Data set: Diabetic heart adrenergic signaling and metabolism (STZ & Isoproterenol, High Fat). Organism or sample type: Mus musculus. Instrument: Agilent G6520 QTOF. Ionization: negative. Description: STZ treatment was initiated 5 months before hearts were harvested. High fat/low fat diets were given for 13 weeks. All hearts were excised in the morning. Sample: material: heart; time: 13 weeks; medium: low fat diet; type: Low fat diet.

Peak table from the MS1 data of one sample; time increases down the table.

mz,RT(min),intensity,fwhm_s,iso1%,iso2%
174.055,1.72,1.2e3,16,-,-
486.234,1.72,9.1e2,17,-,-
136.931,1.72,8.8e2,28,-,-
204.908,1.72,8.7e2,11,-,-
208.930,1.74,1.4e3,15,-,-
407.269,1.74,8.8e2,9,-,-
164.973,1.74,8.3e2,9,-,-
472.233,1.74,8.2e2,10,-,-
141.013,1.75,3.3e3,15,-,-
188.934,1.75,2.2e3,16,-,-
176.978,1.75,9.1e2,23,-,-
197.802,1.77,1.7e3,19,-,-
828.973,1.77,1.3e3,28,-,-
246.891,1.77,1.1e3,13,-,-
337.128,1.77,7.9e2,12,-,-
487.264,1.79,1.5e3,14,-,-
465.205,1.79,1.3e3,16,-,-
872.533,1.79,1.2e3,13,-,-
199.799,1.79,1.0e3,11,-,-
449.271,1.79,8.0e2,8,-,-
519.240,1.80,2.1e3,8,-,-
357.103,1.80,1.5e3,18,-,-
507.227,1.80,1.4e3,7,-,-
116.962,1.80,1.4e3,27,-,-
621.302,1.80,1.3e3,20,-,-
522.266,1.80,1.2e3,5,-,-
451.174,1.80,8.4e2,12,-,-
851.467,1.80,7.7e2,17,-,-
523.265,1.82,1.6e3,6,-,-
623.299,1.82,1.2e3,8,-,-
419.173,1.82,1.1e3,5,-,-
501.241,1.82,1.0e3,12,-,-
631.311,1.82,8.9e2,6,-,-
417.070,1.82,8.7e2,5,-,-
547.283,1.84,2.9e3,22,42,-
195.805,1.84,1.6e3,10,-,-
601.312,1.84,1.4e3,8,-,-
595.310,1.84,9.2e2,17,-,-
701.478,1.85,2.0e3,6,53,45
629.516,1.85,1.9e3,6,-,-
517.229,1.85,1.5e3,20,-,-
573.294,1.85,1.3e3,22,-,-
314.096,1.85,1.2e3,9,-,-
549.294,1.87,3.6e3,22,52,-
519.248,1.87,2.3e3,13,-,-
491.226,1.87,1.5e3,17,-,-
591.302,1.87,1.4e3,14,-,-
524.276,1.87,9.9e2,15,-,-
671.565,1.87,9.5e2,8,-,-
497.236,1.87,7.8e2,6,-,-
521.265,1.89,3.3e3,32,-,-
315.091,1.89,2.9e3,20,-,-
593.322,1.89,1.7e3,11,51,-
537.261,1.89,1.7e3,9,-,-
565.287,1.89,1.7e3,14,-,-
603.947,1.89,1.5e3,33,-,-
517.223,1.89,1.5e3,9,-,-
479.198,1.89,1.3e3,7,-,-
503.241,1.89,1.3e3,12,-,-
658.557,1.89,1.3e3,8,-,-
468.234,1.89,1.1e3,9,-,-
282.069,1.89,9.5e2,11,-,-
625.311,1.89,9.1e2,7,-,-
598.302,1.90,2.9e3,16,-,-
566.310,1.90,2.4e3,18,-,-
529.286,1.90,1.4e3,7,-,-
434.234,1.90,1.2e3,13,-,-
489.241,1.90,1.2e3,12,-,-
469.219,1.90,1.2e3,6,-,-
515.231,1.90,1.1e3,8,-,-
425.197,1.90,1.0e3,7,-,-
279.049,1.90,8.6e2,8,-,-
501.260,1.90,8.6e2,9,-,-
457.226,1.92,3.2e3,18,40,-
599.306,1.92,2.8e3,22,53,-
297.238,1.92,2.7e3,12,-,-
431.212,1.92,2.3e3,12,-,-
463.286,1.92,1.9e3,19,-,-
483.249,1.92,1.8e3,7,-,-
493.220,1.92,1.7e3,14,-,-
60.992,1.92,1.4e3,15,-,-
484.245,1.92,1.2e3,11,-,-
508.243,1.92,1.2e3,17,-,-
509.246,1.92,1.2e3,16,-,-
464.273,1.92,1.1e3,9,-,-
635.198,1.92,1.1e3,12,-,-
408.185,1.92,9.2e2,14,-,-
596.291,1.92,9.0e2,14,-,-
461.270,1.94,3.2e3,15,-,-
585.331,1.94,2.7e3,14,40,-
528.292,1.94,2.5e3,20,-,-
474.215,1.94,1.8e3,15,-,-
152.991,1.94,1.7e3,18,-,-
507.235,1.94,1.4e3,9,-,-
563.299,1.94,1.2e3,15,-,-
630.509,1.94,1.2e3,4,-,-
455.217,1.94,1.1e3,6,-,-
669.562,1.94,9.1e2,17,-,-
588.279,1.94,8.2e2,8,-,-
421.142,1.95,3.8e3,8,-,-
581.326,1.95,3.4e3,12,-,-
437.254,1.95,3.0e3,20,30,-
539.320,1.95,2.2e3,8,-,-
542.343,1.95,2.0e3,13,-,-
287.154,1.95,1.8e3,18,-,-
263.113,1.95,1.5e3,10,-,-
574.299,1.95,1.4e3,18,-,-
357.922,1.95,1.3e3,17,-,-
705.975,1.95,1.2e3,17,-,-
518.289,1.95,1.0e3,6,-,-
623.310,1.95,9.2e2,9,-,-
590.279,1.95,8.9e2,11,-,-
468.227,1.95,8.7e2,8,-,-
497.229,1.95,8.6e2,11,-,-
433.230,1.97,3.9e3,14,-,-
373.176,1.97,3.4e3,19,-,-
504.297,1.97,2.6e3,18,-,-
199.093,1.97,2.6e3,14,-,-
506.310,1.97,1.9e3,17,-,-
681.549,1.97,1.8e3,11,-,-
266.082,1.97,1.7e3,12,-,-
283.143,1.97,1.7e3,11,-,-
513.315,1.97,1.6e3,6,-,-
326.297,1.97,1.4e3,13,-,-
197.076,1.97,1.4e3,18,-,-
573.301,1.97,1.2e3,6,-,-
560.311,1.97,9.6e2,10,-,-
341.189,1.97,9.5e2,10,-,-
817.586,1.97,8.9e2,16,72,-
581.945,1.99,3.9e3,17,-,-
298.265,1.99,2.0e3,13,-,-
250.080,1.99,1.6e3,5,-,-
319.129,1.99,1.6e3,16,-,-
462.269,1.99,1.4e3,9,-,-
339.217,1.99,1.3e3,9,-,-
482.232,1.99,1.3e3,12,-,-
308.282,1.99,1.2e3,8,-,-
85.027,1.99,1.1e3,13,-,-
146.077,1.99,1.1e3,21,-,-
137.093,1.99,9.7e2,11,-,-
441.267,1.99,8.7e2,5,-,-
469.935,1.99,8.0e2,22,-,-
726.533,1.99,8.0e2,10,-,-
265.104,2.00,2.3e3,10,-,-
278.120,2.00,2.1e3,17,-,-
310.218,2.00,2.1e3,15,-,-
279.114,2.00,2.0e3,17,-,-
322.266,2.00,1.9e3,12,-,-
112.048,2.00,1.8e3,20,-,-
449.176,2.00,1.6e3,12,-,-
892.584,2.00,1.3e3,21,70,62
439.249,2.00,1.3e3,7,-,-
693.956,2.00,1.3e3,22,-,-
117.043,2.00,1.3e3,17,-,-
553.192,2.00,1.2e3,12,-,-
237.093,2.00,1.2e3,16,-,-
645.583,2.00,1.1e3,12,-,-
145.046,2.00,1.1e3,10,-,-
333.265,2.00,1.1e3,7,-,-
374.187,2.00,8.7e2,8,-,-
265.107,2.02,2.3e3,17,-,-
632.581,2.02,1.9e3,13,47,-
324.283,2.02,1.8e3,14,-,-
170.023,2.02,1.7e3,16,-,-
365.228,2.02,1.4e3,9,-,-
485.280,2.02,1.4e3,6,-,-
243.170,2.02,1.2e3,5,-,-
185.075,2.02,8.3e2,8,-,-
305.240,2.04,3.9e3,15,22,-
389.273,2.04,3.9e3,7,-,-
227.194,2.04,3.0e3,14,-,-
108.993,2.04,3.0e3,22,-,-
239.231,2.04,1.8e3,15,-,-
213.120,2.04,1.7e3,5,-,-
299.137,2.04,1.5e3,11,-,-
241.080,2.04,1.4e3,12,-,-
343.310,2.04,1.3e3,10,-,-
491.232,2.04,1.2e3,7,-,-
219.168,2.04,9.0e2,10,-,-
287.227,2.04,8.3e2,11,-,-
237.180,2.04,8.0e2,7,-,-
401.309,2.05,2.7e3,5,-,-
345.273,2.05,2.2e3,10,-,-
592.549,2.05,1.6e3,15,-,-
269.219,2.05,1.4e3,4,-,-
313.245,2.05,1.3e3,9,-,-
464.286,2.05,1.1e3,6,-,-
210.071,2.05,9.8e2,12,-,-
366.327,2.05,9.6e2,9,-,-
183.099,2.05,9.4e2,7,-,-
115.039,2.05,8.8e2,5,-,-
501.270,2.05,8.4e2,7,-,-
285.095,2.07,3.5e3,16,-,-
307.255,2.07,3.0e3,15,-,-
123.008,2.07,2.3e3,20,-,-
310.277,2.07,2.0e3,10,-,-
286.219,2.07,1.9e3,13,-,-
277.205,2.07,1.8e3,17,-,-
250.082,2.07,1.7e3,6,-,-
168.062,2.07,1.6e3,17,-,-
